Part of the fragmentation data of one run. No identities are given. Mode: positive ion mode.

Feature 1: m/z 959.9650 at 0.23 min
M/Z = 959.9714 742.5615 80.9497 677.9955 454.7922 599.9459 451.7370 902.0903 286.8507 913.8394 288.9211 313.0184 762.2894
abundance = 100 22 17 15 14 14 12 12 11 10 8 7 5

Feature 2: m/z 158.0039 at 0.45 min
M/Z = 97.0096 78.9998 97.9681 134.9617 125.9594 143.0167 153.0007 115.9647 119.0371 125.0076 133.9841 90.9473 105.0451 106.9901
abundance = 100 34 16 16 15 14 11 10 10 10 9 8 8 7

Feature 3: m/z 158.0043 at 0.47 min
M/Z = 97.0097 78.9987 131.9764 125.0090 106.9908 111.9708 125.9643 130.9786 136.9557 90.9489 120.0083 95.9719 124.9738 88.9538
abundance = 100 58 31 25 23 12 10 10 10 9 9 8 8 8

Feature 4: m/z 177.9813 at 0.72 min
M/Z = 91.0558 131.9762 119.0501 152.9964 99.0002 130.9866 106.9906 173.0318 95.0106 95.0653 108.9151 118.9662 140.9597 136.9367
abundance = 100 32 19 18 17 17 14 14 13 13 12 11 11 11

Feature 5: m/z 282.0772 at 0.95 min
M/Z = 182.0624 210.0538 210.0917 238.0884 282.0759 194.0611 239.0918 167.0767 196.0782 230.9487 158.0563 203.0601 222.0528 239.0612
abundance = 100 39 32 31 25 21 15 9 7 7 6 6 6 6

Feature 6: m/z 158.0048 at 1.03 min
M/Z = 97.0091 78.9989 90.9486 125.0097 92.9465 91.9485 108.9592 88.9811 88.9960 135.9631 106.9608 133.9787 116.9903 117.9657
abundance = 100 31 24 18 11 10 10 9 9 8 8 8 7 7

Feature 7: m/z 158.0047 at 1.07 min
M/Z = 97.0094 106.9929 79.0029 125.0036 116.0477 74.9339 135.9800 126.9721 136.9518 90.9510 81.0142 130.0652 100.9425 111.9674
abundance = 100 26 16 14 11 10 9 9 9 8 8 8 7 7

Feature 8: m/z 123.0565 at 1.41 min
M/Z = 123.0562 80.0524 96.0470 78.0340 81.0568 97.0509 120.9579
abundance = 100 71 18 18 17 16 10

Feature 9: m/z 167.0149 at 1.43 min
M/Z = 84.9618 139.9841 120.9832 82.0217 135.0513 153.9797 138.9945 144.9805 102.9709 112.9702 84.0443 88.9109 103.0553
abundance = 100 23 21 16 14 12 12 12 11 11 9 9 8

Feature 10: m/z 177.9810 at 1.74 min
M/Z = 91.0557 119.0492 122.0186 131.9756 116.9692 100.9929 155.9330 120.9845 125.0006 115.9433 150.9752
abundance = 100 32 28 16 14 11 9 7 7 6 6

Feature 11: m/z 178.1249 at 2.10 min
M/Z = 91.0562 119.0508 178.1253 84.9608 131.0059 125.9648 92.0646 135.9424 150.0145
abundance = 100 33 32 15 8 7 5 5 5

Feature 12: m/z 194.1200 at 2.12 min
M/Z = 135.0447 107.0499 194.1209 91.0586 105.0139 110.9163 132.9693 105.0452 100.9928 96.9951 81.0706 90.9483 122.9776 93.0457
abundance = 100 66 13 8 6 6 5 5 4 4 4 4 4 4

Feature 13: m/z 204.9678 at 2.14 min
M/Z = 176.1077 177.1113 148.0752
abundance = 100 14 6

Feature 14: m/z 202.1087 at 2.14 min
M/Z = 176.1085 148.0769 133.9713 149.9886 175.1057 115.9465 79.0562 126.1332 146.1175 156.0980 133.0906 176.0674 119.9504 78.9250
abundance = 100 12 11 11 10 9 8 8 8 8 7 7 7 7

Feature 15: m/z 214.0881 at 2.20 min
M/Z = 214.0869 186.0551 90.9053 212.0686 141.0589 187.0613 108.9609 79.0220 124.9287 125.9882 177.0067 138.9931 168.9791 203.0595
abundance = 100 27 26 24 12 11 9 8 8 8 7 7 7 7

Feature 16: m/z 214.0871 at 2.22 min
M/Z = 186.0534 214.0894 158.0623 212.0736 90.9025 149.9431 170.0555 76.9365 154.9598 152.9281 169.0517 186.0926 188.9252 138.9815
abundance = 100 81 31 27 27 23 16 14 14 13 12 12 12 12

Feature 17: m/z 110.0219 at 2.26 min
M/Z = 96.0121 105.0148 87.0046 95.0119 86.0122 78.0021 84.0101 90.9491
abundance = 100 33 31 15 15 14 11 9

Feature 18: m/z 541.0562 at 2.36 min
M/Z = 92.0510 156.0132 108.0461 271.0335 110.0612 116.0294 120.0573 157.0154 109.0495 93.0532 272.0383
abundance = 100 99 92 55 23 16 9 9 8 6 6

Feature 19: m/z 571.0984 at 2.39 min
M/Z = 301.0746 293.0156 156.0132 92.0515 108.0437 302.0763 290.0110 363.0123 204.0456 271.0328 124.0908 294.0180 371.0670
abundance = 100 17 11 11 9 9 8 7 6 6 6 4 4

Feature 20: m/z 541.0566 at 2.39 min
M/Z = 108.0467 156.0131 92.0512 271.0334 110.0595 270.1150 106.0526 287.0575 344.0587 206.1211 402.1426 120.0536 163.8911 167.0288
abundance = 100 78 72 46 26 7 6 6 6 6 6 6 6 6

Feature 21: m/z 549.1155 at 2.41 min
M/Z = 279.0923 92.0512 124.0868 108.0465 204.0511 133.9713 156.0109 125.0916 206.0364 280.0917 349.8486 366.8105 378.3385 110.0625
abundance = 100 100 97 79 68 60 54 25 24 23 23 22 19 19

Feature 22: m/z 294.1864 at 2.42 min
M/Z = 215.0894 216.0904 231.1164 205.1021 203.0856 84.0827 191.0882 276.1735 204.0960 178.0842 180.0945 217.1021 229.1001 144.0829
abundance = 100 66 46 44 38 33 32 28 25 17 17 16 15 12

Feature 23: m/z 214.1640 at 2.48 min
M/Z = 129.0496 79.0220 145.0458 113.0175 131.9331 117.0741 93.0386 195.1310 130.0480 90.9050 195.0975 149.9409 151.0714 140.0187
abundance = 100 50 40 36 24 21 20 19 18 18 17 16 15 14

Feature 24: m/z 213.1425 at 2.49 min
M/Z = 129.0498 79.0232 213.1445 77.0067 90.9058 113.0186 149.9419 195.1008 195.1304 145.0488 131.0264 130.0453 191.1001 179.1039
abundance = 100 48 28 24 22 21 20 19 17 17 12 10 10 9

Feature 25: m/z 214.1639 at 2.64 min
M/Z = 79.0224 113.0309 90.9055 131.9329 117.0768 75.0270 181.0331 173.1353 144.9403 168.9627 199.8394 148.9453 145.0478 194.8553
abundance = 100 36 31 31 25 24 24 22 21 21 21 20 18 17

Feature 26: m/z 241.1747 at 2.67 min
M/Z = 129.0495 113.0190 241.1733 223.1650 145.0453 95.0196 130.0470 207.1291 131.0477 167.0699 118.9457 147.0390 183.1137 154.9774
abundance = 100 43 43 32 29 22 13 11 9 9 8 7 7 7

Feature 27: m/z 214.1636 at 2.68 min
M/Z = 79.0222 90.9065 84.9625 95.0222 131.9301 107.0578 86.9893 134.9730 189.1367 126.9703 173.1440 110.9145 167.9513 185.9331
abundance = 100 28 21 21 18 15 14 14 14 12 12 11 10 10

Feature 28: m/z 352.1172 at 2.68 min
M/Z = 352.1204 334.1153 335.1153 189.1125 212.0745 306.0883 184.0841 172.9196 108.0483 204.9627 125.0591 184.9636 118.9213 175.9185
abundance = 100 14 12 11 11 8 8 7 7 7 7 7 6 6

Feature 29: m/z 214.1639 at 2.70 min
M/Z = 79.0228 90.9042 117.0746 149.9436 77.0067 97.0362 173.1360 118.9102 79.9906 81.0204 95.0176 121.0301 120.9832 108.9078
abundance = 100 29 26 18 14 14 12 10 10 10 9 9 9 9

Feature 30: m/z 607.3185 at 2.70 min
M/Z = 278.1911 91.0559 233.1328 105.0710 117.0723 218.1095 279.1956 191.0861 155.0851 205.1026 179.0858 84.0824 178.0847 204.0931
abundance = 100 51 44 27 24 19 15 15 15 12 10 8 6 6

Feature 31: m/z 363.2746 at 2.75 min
M/Z = 171.0148 137.0108 155.0190 153.0038 148.0064 207.0596 208.9086 184.9515 84.0347 157.0012 245.9916 138.0143 156.0239 162.0353
abundance = 100 36 29 17 11 11 11 9 9 9 8 8 8 7

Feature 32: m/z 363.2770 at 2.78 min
M/Z = 171.0148 157.0009 155.0197 153.0008 172.0166 137.0090 121.0180 122.9918 170.9488 139.0305 245.7279 305.1200 181.0431 93.0394
abundance = 100 37 33 20 14 12 11 11 9 9 8 7 7 6

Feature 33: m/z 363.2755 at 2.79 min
M/Z = 171.0155 155.0212 153.0029 156.9998 137.0106 121.0169 251.1517 122.0139 127.1174 234.1507 154.0721 186.9082 190.8811 153.0703
abundance = 100 68 31 26 21 18 15 11 11 10 10 10 9 9

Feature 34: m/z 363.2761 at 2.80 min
M/Z = 171.0150 155.0208 137.0112 156.9989 172.0144 153.0052 121.0151 251.1521 274.3105 93.0370 160.1196 171.9526 158.0002 175.0115
abundance = 100 62 40 24 20 17 15 13 13 11 10 9 9 8

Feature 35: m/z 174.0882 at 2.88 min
M/Z = 90.9043 108.9163 95.0103 167.9468 133.9273 149.9418 126.9262 97.0093 144.9372 149.9810 150.9435 136.9224 159.0766 114.9943
abundance = 100 42 26 26 21 19 15 11 11 11 10 9 9 8

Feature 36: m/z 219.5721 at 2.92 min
M/Z = 184.1133 88.9919 202.9702 116.9785 212.1039 185.1090 212.1255 213.1219 113.9661 132.9209 166.9497 103.9692 105.0708 176.9293
abundance = 100 50 48 39 35 35 27 19 18 18 17 16 16 16

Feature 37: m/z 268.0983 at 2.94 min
M/Z = 184.1136 268.1005 185.1204 147.1148 155.0176 209.0818 157.0004 167.0769 212.1011 171.0098 115.9583 91.0560 156.0755 213.1073
abundance = 100 65 15 13 11 11 11 11 11 10 9 9 9 9

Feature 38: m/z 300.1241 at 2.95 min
M/Z = 268.0974 184.1146 212.1074 286.1080 269.1001 156.0801 185.1175 213.1100 166.9957 169.0882 155.0256 114.9581 286.0478 90.9050
abundance = 100 71 52 41 25 14 13 11 9 8 8 8 7 7

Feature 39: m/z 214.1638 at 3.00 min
M/Z = 79.0232 93.0376 95.0188 75.0295 97.0324 77.0073 117.0741 167.9523 90.9041 77.0438 103.0569 80.0240 108.9161 107.0530
abundance = 100 28 24 18 18 16 14 13 12 9 8 7 7 7

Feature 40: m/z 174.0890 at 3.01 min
M/Z = 90.9052 108.9147 126.9249 110.9120 77.0113 91.9065 92.9015 133.9322 149.9409 89.9654 93.0402 79.0219 127.0002 128.9280
abundance = 100 65 29 20 19 19 19 17 16 15 12 11 10 10

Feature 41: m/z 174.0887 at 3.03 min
M/Z = 90.9054 108.9164 149.9401 126.9230 92.9033 167.9556 79.0217 110.9116 116.9749 113.9643 134.0157 133.9253 152.9946 155.0448
abundance = 100 30 29 20 16 14 12 12 10 9 7 6 6 6

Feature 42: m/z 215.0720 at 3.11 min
M/Z = 184.1140 212.1077 113.9647 149.9416 139.0291 90.9054 169.9581 118.9121 121.0166 90.9480 185.1138 85.0333 109.0614 196.1171
abundance = 100 50 33 32 21 18 18 16 15 14 11 10 10 10

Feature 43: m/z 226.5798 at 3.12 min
M/Z = 184.1138 212.1094 185.1125 131.9754 90.9499 113.9668 116.9728 129.0710 123.0978 149.0112 201.0581 128.0685 158.0539 119.0617
abundance = 100 40 22 20 19 18 13 12 9 7 7 7 7 6

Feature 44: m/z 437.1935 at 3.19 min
M/Z = 437.1931 183.0227 174.9622 172.8979 323.1147 244.9376 362.2706 183.9771 227.0540 268.0486 180.0551 376.2623 169.9435 181.0338
abundance = 100 19 15 14 13 12 11 11 11 11 10 10 9 9

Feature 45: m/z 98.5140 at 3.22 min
M/Z = 96.0109 90.9491 91.9492 88.9457
abundance = 100 47 15 12

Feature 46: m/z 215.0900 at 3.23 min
M/Z = 90.9043 92.9041 149.9400 93.0363 215.0918 116.9755 131.9358 79.0232 144.9367 97.0691 133.9254 110.9155 149.9067 168.9273
abundance = 100 44 31 28 22 18 16 15 15 14 14 14 14 14

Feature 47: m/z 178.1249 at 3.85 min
M/Z = 91.0549 178.1227 95.9029 116.9736 154.9483 153.9422 115.9631 94.9021 119.0493 135.0660 93.0614 85.9455
abundance = 100 52 16 15 15 14 14 13 13 13 13 11

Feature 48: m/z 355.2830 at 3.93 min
M/Z = 355.2832 156.8771 140.1272 162.9713 205.1005 226.8949 138.0429 160.1149 256.1440 230.8912 230.1935 172.9197 193.1611 312.9230
abundance = 100 17 16 15 15 14 12 12 12 11 10 10 10 7

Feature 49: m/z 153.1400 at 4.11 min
M/Z = 153.1412 134.0683 92.0537 92.8991 110.0722 124.0838 106.0642 125.9662
abundance = 100 15 11 11 9 9 7 5

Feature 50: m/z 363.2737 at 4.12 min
M/Z = 171.0155 157.0011 361.3714 137.0100 136.9848 199.0344 138.9899 139.0238 153.0049 116.0269 97.0345 204.9462 267.1525 91.9503
abundance = 100 40 36 28 26 22 20 19 19 18 16 15 14 12

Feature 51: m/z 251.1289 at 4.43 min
M/Z = 171.0164 134.9948 201.9779 132.9996 132.0695 155.0197 156.9978 202.9665 210.9924 75.9466 122.9786 175.0040 188.0613 204.9529
abundance = 100 41 34 34 29 28 24 19 18 17 17 17 17 17

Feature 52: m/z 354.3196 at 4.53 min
M/Z = 79.0240 117.0753 96.0943 76.9848 77.0481 251.0692 77.0083 115.0580 157.0897 217.1976 112.9904 326.8188 80.9515 213.1435
abundance = 100 25 19 18 15 15 14 14 14 14 13 13 12 12

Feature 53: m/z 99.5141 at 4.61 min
M/Z = 88.0059 92.9491 78.9909 97.0116 87.0080 96.0113
abundance = 100 100 87 81 68 68

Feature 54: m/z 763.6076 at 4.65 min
M/Z = 184.0746 393.2982 86.0984 125.0016 185.0802 394.3002
abundance = 100 31 30 27 9 5

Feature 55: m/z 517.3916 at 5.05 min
M/Z = 213.0079 197.0129 232.9977 229.0036 247.0162 194.9971 517.3946 231.0192 214.9814 515.3613 196.9772 210.9934 198.9901 214.0091
abundance = 100 95 93 75 74 45 44 41 39 38 35 32 29 23

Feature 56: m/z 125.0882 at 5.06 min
M/Z = 125.0908 83.0610 84.0558 100.9492 119.9598 116.9740 107.0614 98.9602 116.9606 97.0758
abundance = 100 94 28 25 24 17 16 14 12 10

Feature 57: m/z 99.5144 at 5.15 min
M/Z = 97.0103 87.0057 92.9481 90.9494 88.0059 93.0658
abundance = 100 31 31 27 11 10

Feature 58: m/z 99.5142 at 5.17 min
M/Z = 97.0111 96.0098 90.9510 92.9451 94.0104
abundance = 100 16 13 10 10

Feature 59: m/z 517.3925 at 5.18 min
M/Z = 229.0016 197.0148 232.9992 247.0186 214.9877 213.0077 198.9944 217.0059 231.0181 215.0275 515.3563 194.9993 179.0065 233.9993
abundance = 100 89 63 52 47 41 31 27 26 25 20 19 18 17

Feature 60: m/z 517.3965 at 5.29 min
M/Z = 197.0124 247.0128 229.0013 213.0064 217.0000 232.9950 214.0077 231.0194 182.9981 215.0166 515.3576 218.0022 295.1229 183.9945
abundance = 100 97 89 66 37 29 25 25 23 23 21 16 16 16

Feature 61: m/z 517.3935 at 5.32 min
M/Z = 197.0138 229.0028 247.0149 213.0082 214.9830 198.9938 232.9943 231.0167 217.0032 194.9978 515.3494 216.9826 182.9989 230.0073
abundance = 100 85 78 74 58 47 40 33 27 26 22 21 20 18

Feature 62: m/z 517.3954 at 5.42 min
M/Z = 213.0090 197.0147 198.9924 231.0207 229.0029 217.0041 214.9853 232.9969 247.0138 214.0042 210.9884 194.9941 198.0189 515.3658
abundance = 100 65 65 56 55 52 46 42 40 29 25 23 21 18

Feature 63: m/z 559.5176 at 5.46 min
M/Z = 559.5197 194.9996 409.0162 515.3196 139.0797 513.3905 121.1013 415.2496 133.0891 166.9906 182.9939 199.9624 167.0671 178.9964
abundance = 100 3 2 2 2 2 2 2 2 2 2 2 2 1

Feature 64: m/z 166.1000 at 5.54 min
M/Z = 124.0876 136.0910 107.0610 125.0882 124.1163 83.0589 121.0768 134.0970 148.0903 123.0918 149.0941 120.0680 101.0182 115.9688
abundance = 100 17 12 11 10 9 9 8 8 7 7 6 6 5

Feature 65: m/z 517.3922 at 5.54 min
M/Z = 197.0120 213.0094 229.0007 214.9861 198.9912 247.0110 231.0180 215.0236 199.0128 233.0047 182.9937 515.3400 179.0000 198.0103
abundance = 100 88 71 57 54 44 38 38 28 28 24 24 22 18

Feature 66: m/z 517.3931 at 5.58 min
M/Z = 197.0139 232.9988 213.0079 247.0130 231.0185 214.9846 229.0031 194.9985 217.0006 515.3519 229.9995 517.3991 180.9807 210.9920
abundance = 100 83 77 71 58 45 41 36 30 30 30 21 17 17

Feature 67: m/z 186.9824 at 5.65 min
M/Z = 118.9686 119.9815 128.9661 117.9719 117.9849 93.0468 121.0644 147.0803 120.9741 163.9731 104.9525 149.9581 102.9651 123.0332
abundance = 100 33 28 18 15 15 14 14 13 13 12 11 9 7

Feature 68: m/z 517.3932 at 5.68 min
M/Z = 213.0094 229.0022 197.0114 247.0125 232.9996 214.9870 198.9948 517.3913 231.0157 515.3553 200.9846 515.3223 217.0060 210.9890
abundance = 100 100 76 70 67 41 39 34 29 27 22 22 22 21

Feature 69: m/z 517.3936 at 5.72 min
M/Z = 197.0129 247.0145 213.0082 232.9996 229.0020 214.9886 198.9940 217.0034 231.0172 515.3557 517.3966 180.9857 194.9919 309.1396
abundance = 100 94 81 78 71 56 49 49 43 32 22 18 18 16

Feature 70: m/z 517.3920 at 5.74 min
M/Z = 197.0122 214.9868 213.0096 247.0141 229.0055 232.9981 231.0187 515.3456 196.9768 194.9999 198.0116 233.9996 198.9924 470.3198
abundance = 100 98 91 86 77 67 55 33 28 27 25 25 24 24

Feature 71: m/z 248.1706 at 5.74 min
M/Z = 124.0894 148.0887 83.0629 206.9927 147.0980 80.9497 84.0613 96.0707 207.1230 115.9660
abundance = 100 18 13 11 8 7 7 5 5 4

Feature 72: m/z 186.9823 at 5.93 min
M/Z = 118.9692 150.9561 117.9776 119.9725 158.9567 147.0001 96.0473 101.9665 151.1164 96.9634 107.0742 93.0736 119.0193 104.9532
abundance = 100 27 20 19 17 15 14 14 14 12 12 11 11 10

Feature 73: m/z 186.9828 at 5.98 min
M/Z = 119.9746 118.9688 173.1110 111.9470 93.9601 116.9764 117.9573 145.9606 102.0575 120.9760 99.9590 118.0684 146.0714 171.1076
abundance = 100 86 20 19 18 18 17 16 15 15 12 12 12 12

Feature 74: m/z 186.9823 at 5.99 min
M/Z = 118.9691 107.0624 106.9080 119.9757 150.9592 117.9766 171.1109 116.9575 126.9678 132.9706 93.9576 97.9548 169.0867 95.9522
abundance = 100 14 13 13 12 12 12 11 11 11 10 10 10 9

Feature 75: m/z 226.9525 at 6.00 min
M/Z = 116.9724 117.9811 134.9816 83.0867 91.9525 108.9814 143.9611 114.9458 146.0715 197.9768 94.0642 117.9599 123.9615 135.9868
abundance = 100 94 33 21 16 15 15 14 13 12 12 12 12 12

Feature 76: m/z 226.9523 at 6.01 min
M/Z = 116.9738 127.9809 117.9754 93.9574 161.9756 134.9816 102.9557 172.0725 114.9510 75.9477 148.9639 132.0673 148.0897 186.0983
abundance = 100 27 26 21 18 17 15 13 12 11 11 10 10 9

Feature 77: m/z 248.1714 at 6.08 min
M/Z = 124.0887 148.0886 165.1163 107.0607 97.0800 83.0612
abundance = 100 23 14 13 4 4

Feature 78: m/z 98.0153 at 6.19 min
M/Z = 84.0042 93.0092 89.9511 90.9497 96.0102 88.1213 84.0759 87.0081
abundance = 100 82 29 25 20 13 11 11

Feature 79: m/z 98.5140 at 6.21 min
M/Z = 84.0045 93.0096 96.0118 74.9998 90.9525 89.9522 87.0070 86.0112 88.0059 91.9882 95.0127 88.9669
abundance = 100 87 35 26 12 10 10 8 7 5 5 4

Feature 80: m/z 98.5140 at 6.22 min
M/Z = 96.0116 84.0053 93.0094 74.9997 87.0075 90.9479 97.0117 95.9831 74.9391 89.9533
abundance = 100 76 73 56 41 34 15 8 5 5

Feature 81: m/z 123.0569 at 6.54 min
M/Z = 99.9497 117.9593 90.9498 108.9596 113.9665 80.0488 96.0494 107.0774 119.9655 100.9483 102.9495 81.9335
abundance = 100 66 60 36 18 15 13 11 11 10 10 9

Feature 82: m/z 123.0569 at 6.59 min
M/Z = 99.9493 117.9581 90.9493 80.0522 108.9606 109.9476 100.9433 81.9431 123.0595 120.9696 98.9464 78.0363 88.0257 104.9603
abundance = 100 71 55 44 38 17 12 10 10 9 8 8 8 8

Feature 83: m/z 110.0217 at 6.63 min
M/Z = 96.0110 87.0059 105.0153 90.9491 99.9496 95.0142 106.0144 97.0106 78.0003
abundance = 100 98 17 13 10 5 5 5 4

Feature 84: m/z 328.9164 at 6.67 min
M/Z = 226.8951 264.8753 198.9000 215.8966 214.8948 90.9488 180.8891 208.8842 197.8984 84.9596 254.8932 190.8771 282.8852 246.8694
abundance = 100 29 29 24 21 20 18 18 17 16 15 12 11 9

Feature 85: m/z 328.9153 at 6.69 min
M/Z = 226.8948 215.9016 198.9005 214.8943 208.8859 180.8878 213.8882 84.9616 282.8863 224.9010 108.9593 190.8730 195.8920 178.8799
abundance = 100 31 24 22 19 15 12 12 10 8 8 8 7 6

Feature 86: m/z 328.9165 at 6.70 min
M/Z = 226.8947 198.8994 264.8744 180.8906 224.8990 225.8939 246.8647 214.8968 208.8817 215.8993 282.8898 164.8929 90.9481 197.8951
abundance = 100 33 19 17 17 16 15 14 13 12 12 11 10 9

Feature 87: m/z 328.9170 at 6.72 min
M/Z = 226.8957 180.8884 215.9044 282.8848 190.8751 224.9001 244.9071 208.8830 198.9020 264.8739 197.8920 254.8873 225.8994 214.8952
abundance = 100 36 28 25 25 24 21 20 19 16 15 15 12 11

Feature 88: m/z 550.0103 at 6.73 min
M/Z = 133.9705 247.9324 115.9600 245.9359 246.9234 175.9907 321.9320 526.9986 526.4958 151.9797 84.9626 92.9469 113.9642 90.9491
abundance = 100 61 47 36 33 31 30 27 24 22 22 22 20 18

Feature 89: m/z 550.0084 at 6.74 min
M/Z = 151.9829 133.9747 95.0118 246.9209 90.9480 84.9647 245.9364 247.9294 226.9003 307.8600 74.9315 360.8578 131.9750 322.3182
abundance = 100 84 68 68 64 59 56 55 53 45 44 39 38 38

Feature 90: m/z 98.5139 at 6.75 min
M/Z = 96.0110 87.0063 90.9482 91.9490 84.0032 95.0088 88.9545 86.0088
abundance = 100 74 46 6 5 5 5 5

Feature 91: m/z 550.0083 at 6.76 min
M/Z = 133.9719 90.9495 115.9606 247.9319 74.9344 151.9826 108.9620 132.9783 131.9697 266.9235 317.3433 386.9890 92.9473 163.0089
abundance = 100 68 50 46 43 28 24 23 18 17 17 17 17 16

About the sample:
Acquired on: maXis
Run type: blank
Study: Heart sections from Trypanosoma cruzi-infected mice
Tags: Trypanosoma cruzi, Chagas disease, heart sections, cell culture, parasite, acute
